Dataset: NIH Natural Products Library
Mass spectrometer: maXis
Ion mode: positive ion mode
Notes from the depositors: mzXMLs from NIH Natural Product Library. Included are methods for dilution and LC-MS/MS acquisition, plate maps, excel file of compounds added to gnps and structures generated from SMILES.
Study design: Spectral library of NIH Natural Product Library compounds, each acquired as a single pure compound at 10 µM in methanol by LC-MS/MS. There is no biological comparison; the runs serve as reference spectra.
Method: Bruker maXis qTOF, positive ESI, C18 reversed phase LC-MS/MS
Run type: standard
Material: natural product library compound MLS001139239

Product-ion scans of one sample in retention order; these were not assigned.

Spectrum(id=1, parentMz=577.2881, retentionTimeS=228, ions=[(279.0973,18),(294.1238,100),(295.0962,19),(295.1284,17),(296.0966,9),(310.1219,35),(311.1253,21),(325.1419,73),(326.1426,23),(356.1870,53)])

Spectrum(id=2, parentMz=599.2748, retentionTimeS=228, ions=[(170.0609,36),(218.2012,42),(244.0918,100),(257.9389,36),(260.9171,36),(296.0948,39),(376.1205,62),(376.9646,37),(379.1705,35),(380.1866,36)])

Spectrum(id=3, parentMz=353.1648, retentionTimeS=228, ions=[(220.0894,12),(236.0836,23),(239.1065,9),(251.1073,34),(267.1019,11),(279.1021,53),(294.1254,100),(295.0973,61),(310.1213,45),(325.1439,17)])

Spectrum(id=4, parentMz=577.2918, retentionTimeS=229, ions=[(279.1013,18),(294.1256,100),(295.0982,23),(295.1289,22),(310.1205,63),(311.1233,15),(325.1442,76),(326.1469,19),(356.1863,44),(357.1861,15)])

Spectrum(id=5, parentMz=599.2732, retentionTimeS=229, ions=[(135.0046,23),(244.0932,100),(262.1058,17),(310.1246,20),(315.0688,19),(325.1425,19),(341.0923,23),(377.1697,17),(396.9901,23),(430.7648,17)])

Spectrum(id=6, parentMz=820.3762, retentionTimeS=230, ions=[(146.9913,4),(211.0809,4),(244.0939,100),(244.9530,4),(245.0969,23),(262.1044,15),(356.1646,4),(378.1673,6),(576.7499,4),(652.0427,4)])

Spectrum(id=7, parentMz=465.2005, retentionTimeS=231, ions=[(137.0893,9),(157.8557,11),(169.0982,10),(180.0806,9),(243.1304,11),(244.0920,100),(245.0961,18),(250.1010,12),(259.0945,9),(262.1024,45)])

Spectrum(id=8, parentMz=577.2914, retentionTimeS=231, ions=[(279.1035,22),(294.1263,100),(295.0959,21),(295.1273,38),(310.1213,58),(311.1226,8),(325.1442,69),(326.1486,23),(356.1862,43),(357.1871,15)])

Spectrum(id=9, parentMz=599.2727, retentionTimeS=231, ions=[(165.1372,22),(244.0972,100),(323.1253,22),(331.7834,22),(356.2099,26),(376.1140,47),(377.1172,24),(377.1417,26),(378.1602,23),(439.2125,20)])

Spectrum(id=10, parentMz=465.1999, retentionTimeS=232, ions=[(95.0861,31),(143.0533,34),(181.0996,41),(237.9482,35),(244.0963,100),(250.7718,30),(283.1065,37),(306.0826,36),(323.2289,36),(339.9795,45)])

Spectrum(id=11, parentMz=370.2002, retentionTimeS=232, ions=[(217.0886,42),(220.0901,41),(235.1015,40),(243.9199,39),(279.1116,62),(294.1304,100),(295.0989,92),(318.8888,42),(325.1520,49),(354.1355,38)])

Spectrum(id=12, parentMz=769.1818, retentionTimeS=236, ions=[(190.9720,44),(329.0082,34),(338.1035,31),(388.0244,80),(390.0331,42),(416.0528,39),(434.0647,100),(435.0738,69),(436.0676,54),(446.0651,47)])

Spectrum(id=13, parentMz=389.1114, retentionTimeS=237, ions=[(112.9555,38),(188.8901,36),(205.1283,100),(208.1301,44),(209.0931,48),(242.0334,48),(243.0656,40),(303.3723,39),(309.1438,39),(349.8931,35)])

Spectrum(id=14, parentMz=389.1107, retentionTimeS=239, ions=[(97.9920,10),(166.0334,10),(178.1155,11),(205.1303,100),(206.1328,20),(218.9281,14),(257.8974,12),(278.0853,10),(296.8522,11),(300.8883,11)])

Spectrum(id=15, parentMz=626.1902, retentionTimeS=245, ions=[(128.9571,7),(235.0039,8),(260.0716,15),(261.0686,8),(272.9616,8),(328.9148,7),(389.1119,100),(390.1161,27),(391.1191,12),(491.0722,7)])

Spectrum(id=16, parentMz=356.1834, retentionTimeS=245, ions=[(189.0518,43),(210.1019,59),(251.0988,100),(267.1036,54),(279.1025,47),(281.0742,46),(294.1251,44),(295.1166,47),(310.0828,45),(311.0649,40)])

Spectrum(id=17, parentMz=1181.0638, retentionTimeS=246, ions=[(260.0697,100),(261.0761,28),(262.0923,12),(331.1747,11),(389.1089,11),(636.6844,12),(716.1336,12),(721.7156,10),(872.6142,10),(963.8054,13)])

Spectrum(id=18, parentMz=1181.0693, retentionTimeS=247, ions=[(163.8504,38),(259.2704,16),(260.0663,100),(293.9922,16),(389.1126,41),(390.1200,36),(592.8973,17),(790.8707,16),(853.5920,16),(948.6880,17)])

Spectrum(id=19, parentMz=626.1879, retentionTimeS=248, ions=[(145.0503,5),(260.0660,12),(284.2427,4),(335.0540,4),(356.8936,5),(389.1107,100),(390.1148,25),(391.1171,9),(392.1179,4),(477.2288,4)])

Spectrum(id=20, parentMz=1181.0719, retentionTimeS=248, ions=[(231.7685,18),(260.0674,100),(261.0783,45),(389.1093,23),(390.1167,22),(410.8619,17),(513.0521,15),(790.6920,12),(879.1339,12),(880.2141,14)])

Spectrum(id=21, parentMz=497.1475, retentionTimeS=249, ions=[(123.9416,6),(133.0287,8),(206.7885,7),(207.7772,6),(246.7349,6),(255.7414,6),(260.0689,100),(261.0718,35),(262.0760,12),(442.7188,7)])

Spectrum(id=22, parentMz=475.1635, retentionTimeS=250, ions=[(105.0337,9),(179.2322,10),(220.0746,25),(237.1506,13),(238.0836,100),(238.9901,11),(239.0882,15),(251.9520,10),(260.0789,10),(284.0717,11)])

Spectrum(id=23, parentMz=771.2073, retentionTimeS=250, ions=[(193.8572,27),(260.0727,32),(351.9066,30),(389.1150,33),(391.1308,26),(405.0934,100),(406.0923,63),(407.0830,27),(467.8836,28),(539.0246,27)])

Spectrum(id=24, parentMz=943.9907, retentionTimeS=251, ions=[(133.9866,37),(260.0587,63),(286.9437,37),(389.1122,100),(390.1124,63),(427.0426,43),(523.8241,47),(571.7752,39),(664.1278,36),(856.1822,37)])

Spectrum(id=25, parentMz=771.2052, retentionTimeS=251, ions=[(220.9028,43),(235.9138,39),(256.0760,43),(389.1132,73),(405.0864,100),(406.0952,45),(453.8011,63),(496.2723,42),(507.5131,40),(538.7750,48)])

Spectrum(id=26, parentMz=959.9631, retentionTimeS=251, ions=[(260.1398,45),(283.0528,38),(389.1062,100),(389.1376,36),(390.1001,37),(448.8625,32),(614.3936,34),(634.0400,32),(816.9134,32),(833.8672,39)])

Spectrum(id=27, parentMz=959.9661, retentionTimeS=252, ions=[(327.0471,32),(389.1111,100),(390.1060,32),(456.2676,33),(504.9244,32),(535.8174,35),(734.8901,31),(745.3403,31),(801.0623,38),(894.4426,44)])

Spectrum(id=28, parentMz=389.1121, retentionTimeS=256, ions=[(106.0312,19),(132.9676,20),(133.0283,26),(167.0760,24),(180.0402,22),(207.9889,21),(238.0830,42),(271.8208,19),(333.0851,19),(389.1107,100)])

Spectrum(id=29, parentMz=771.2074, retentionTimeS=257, ions=[(184.8602,10),(205.0942,10),(378.2518,11),(389.1125,20),(405.0847,100),(406.0949,30),(407.0774,19),(578.3172,11),(721.0450,9),(769.1548,10)])

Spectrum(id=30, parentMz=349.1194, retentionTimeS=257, ions=[(207.0678,6),(235.0632,12),(263.0591,9),(264.0632,7),(293.0683,8),(304.0615,6),(306.0763,100),(322.0689,16),(336.0875,13),(337.0951,8)])

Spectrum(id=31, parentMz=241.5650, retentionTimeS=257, ions=[(105.0349,75),(107.0485,42),(121.9894,57),(133.0278,100),(140.0068,58),(150.0513,41),(154.9975,41),(158.0078,46),(221.0768,43),(239.0848,41)])

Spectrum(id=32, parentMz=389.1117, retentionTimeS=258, ions=[(133.0300,25),(191.1067,25),(195.8880,17),(218.0043,24),(224.0047,21),(238.0891,18),(256.0575,22),(270.9655,19),(358.8965,16),(389.1086,100)])

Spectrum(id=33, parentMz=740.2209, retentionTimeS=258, ions=[(221.9451,6),(250.8818,6),(344.0575,6),(358.0696,8),(359.0775,21),(374.0984,100),(375.1057,46),(376.0939,6),(389.1074,12),(390.1169,7)])

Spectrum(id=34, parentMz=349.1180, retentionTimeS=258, ions=[(264.0692,12),(292.0555,15),(293.0670,19),(294.0722,26),(306.0755,100),(320.0908,13),(321.0660,14),(322.0715,29),(336.0879,31),(337.0974,21)])

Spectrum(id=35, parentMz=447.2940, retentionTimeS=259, ions=[(105.0296,81),(145.0144,100),(219.0284,53),(281.9255,66),(306.2219,55),(330.0634,68),(337.0828,47),(385.2995,83),(389.1096,64),(445.2855,49)])

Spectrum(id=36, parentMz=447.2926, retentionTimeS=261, ions=[(132.0926,12),(215.1281,13),(216.9242,17),(229.0554,17),(238.0923,13),(241.2568,13),(284.9108,21),(323.9662,15),(347.0730,13),(447.2920,100)])

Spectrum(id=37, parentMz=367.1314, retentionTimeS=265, ions=[(133.0278,100),(134.0302,24),(188.8927,24),(215.0374,22),(225.0872,26),(238.0905,40),(281.1136,23),(320.0891,30),(321.1032,22),(336.0830,22)])

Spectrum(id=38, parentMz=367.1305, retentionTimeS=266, ions=[(97.9467,28),(133.0297,100),(189.0844,29),(238.0752,24),(239.0896,29),(240.0989,19),(256.1043,20),(259.0591,20),(264.0644,19),(322.0948,19)])

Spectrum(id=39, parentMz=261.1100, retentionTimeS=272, ions=[(97.0054,45),(101.9520,100),(119.0147,42),(156.0701,44),(161.9757,40),(178.9125,45),(184.8146,52),(187.0836,50),(198.9235,47),(236.9482,42)])

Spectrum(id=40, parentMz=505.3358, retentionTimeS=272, ions=[(209.0528,13),(216.9214,18),(254.8286,13),(276.1107,13),(280.8403,15),(286.2024,13),(300.9091,16),(445.7558,13),(473.4016,13),(505.3362,100)])

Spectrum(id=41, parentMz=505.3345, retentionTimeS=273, ions=[(109.1196,7),(144.0381,6),(146.0829,8),(198.8942,8),(287.1365,10),(313.2025,6),(350.1463,6),(429.2663,7),(467.1431,8),(505.3347,100)])

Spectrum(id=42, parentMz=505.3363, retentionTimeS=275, ions=[(169.8976,3),(198.9056,3),(279.9474,3),(291.1567,3),(314.8499,3),(315.0335,3),(373.8491,3),(455.7071,4),(490.9706,3),(505.3365,100)])

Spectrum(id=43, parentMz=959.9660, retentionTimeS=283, ions=[(219.0902,46),(432.1432,40),(454.1211,100),(455.1239,37),(462.0811,39),(618.1042,42),(650.1230,44),(710.6417,41),(797.6079,39),(880.2558,48)])

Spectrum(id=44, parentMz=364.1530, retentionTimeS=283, ions=[(133.0288,80),(141.0748,50),(145.8593,48),(153.0662,78),(154.0725,42),(195.0428,70),(197.0684,76),(213.0503,72),(225.0559,100),(270.0863,45)])

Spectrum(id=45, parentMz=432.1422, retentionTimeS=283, ions=[(133.0827,28),(214.0773,27),(270.0713,54),(271.0878,28),(272.0840,38),(282.0858,29),(309.0179,27),(356.0105,31),(369.8343,42),(432.1367,100)])

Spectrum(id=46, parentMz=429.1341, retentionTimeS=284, ions=[(124.1144,43),(213.0473,76),(214.0760,49),(225.0568,100),(226.0545,70),(232.0829,73),(270.0757,47),(271.0823,54),(326.0311,57),(364.1483,95)])

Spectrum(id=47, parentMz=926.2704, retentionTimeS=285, ions=[(282.8486,7),(432.1418,50),(433.1415,9),(453.9369,7),(454.1221,100),(455.1234,26),(456.1350,13),(922.0264,15),(922.9966,21),(924.0102,8)])

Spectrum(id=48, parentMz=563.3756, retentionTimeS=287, ions=[(158.9603,4),(268.9284,4),(290.9155,4),(339.2677,4),(427.1083,5),(441.0033,4),(441.7643,4),(490.4720,4),(524.0245,4),(563.3777,100)])

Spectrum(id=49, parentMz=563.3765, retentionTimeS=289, ions=[(134.0075,3),(199.1557,2),(266.0610,3),(287.9835,3),(319.9313,3),(487.3351,5),(523.2556,3),(524.9370,3),(561.3489,3),(563.3766,100)])

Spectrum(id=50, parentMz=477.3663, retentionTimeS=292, ions=[(107.9711,19),(153.0467,15),(226.0744,16),(241.7894,16),(250.1790,100),(251.1839,22),(266.8506,15),(309.1970,14),(394.1880,16),(402.3784,20)])

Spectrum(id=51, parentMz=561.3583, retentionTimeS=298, ions=[(154.8689,57),(156.0701,53),(197.9718,59),(250.1731,62),(269.1797,59),(424.2419,53),(433.1969,58),(502.6908,55),(503.2309,57),(561.3574,100)])

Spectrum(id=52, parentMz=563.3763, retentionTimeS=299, ions=[(220.9320,33),(259.1740,38),(267.9399,34),(272.2018,31),(289.1253,36),(294.2104,31),(379.9184,35),(436.9701,53),(561.3542,54),(563.3755,100)])

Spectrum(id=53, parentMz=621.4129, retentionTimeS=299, ions=[(196.9116,13),(206.1675,8),(236.1428,10),(328.0518,9),(448.9207,11),(463.7288,12),(465.0155,10),(494.0924,12),(537.1122,10),(621.4198,100)])

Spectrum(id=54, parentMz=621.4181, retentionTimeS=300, ions=[(185.0960,10),(260.1589,9),(295.1708,9),(295.8140,9),(304.7709,9),(327.9512,9),(491.1685,10),(517.2852,9),(592.7810,10),(621.4218,100)])

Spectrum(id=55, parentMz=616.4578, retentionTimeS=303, ions=[(174.8123,89),(197.0654,84),(282.0322,82),(282.2227,98),(315.0967,100),(379.1123,100),(382.0399,84),(553.0461,96),(559.4395,87),(611.3235,89)])

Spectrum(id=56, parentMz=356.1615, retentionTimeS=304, ions=[(117.0191,24),(130.9377,24),(144.0789,100),(163.0745,22),(185.1078,22),(203.0392,24),(251.1093,21),(282.1457,21),(292.1628,22),(298.8654,22)])

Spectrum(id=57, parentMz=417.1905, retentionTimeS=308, ions=[(106.0192,7),(119.0886,9),(153.1105,7),(262.1017,7),(288.0979,7),(357.0365,7),(400.3360,9),(402.1661,16),(410.3174,7),(417.1915,100)])

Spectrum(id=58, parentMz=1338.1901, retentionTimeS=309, ions=[(302.0357,13),(319.2583,17),(346.3097,13),(417.1920,100),(418.1933,35),(419.1811,11),(551.1138,29),(554.1064,14),(779.0994,13),(839.6533,14)])

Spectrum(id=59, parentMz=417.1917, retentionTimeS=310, ions=[(195.0886,3),(205.0988,4),(213.0989,2),(214.1086,2),(240.0801,2),(262.0588,3),(324.2636,2),(402.1667,12),(403.1699,2),(417.1906,100)])

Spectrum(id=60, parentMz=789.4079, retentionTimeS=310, ions=[(144.0808,10),(185.1068,4),(282.1602,12),(310.1557,100),(311.1585,26),(312.1608,3),(338.1511,8),(395.2079,22),(396.2134,6)])
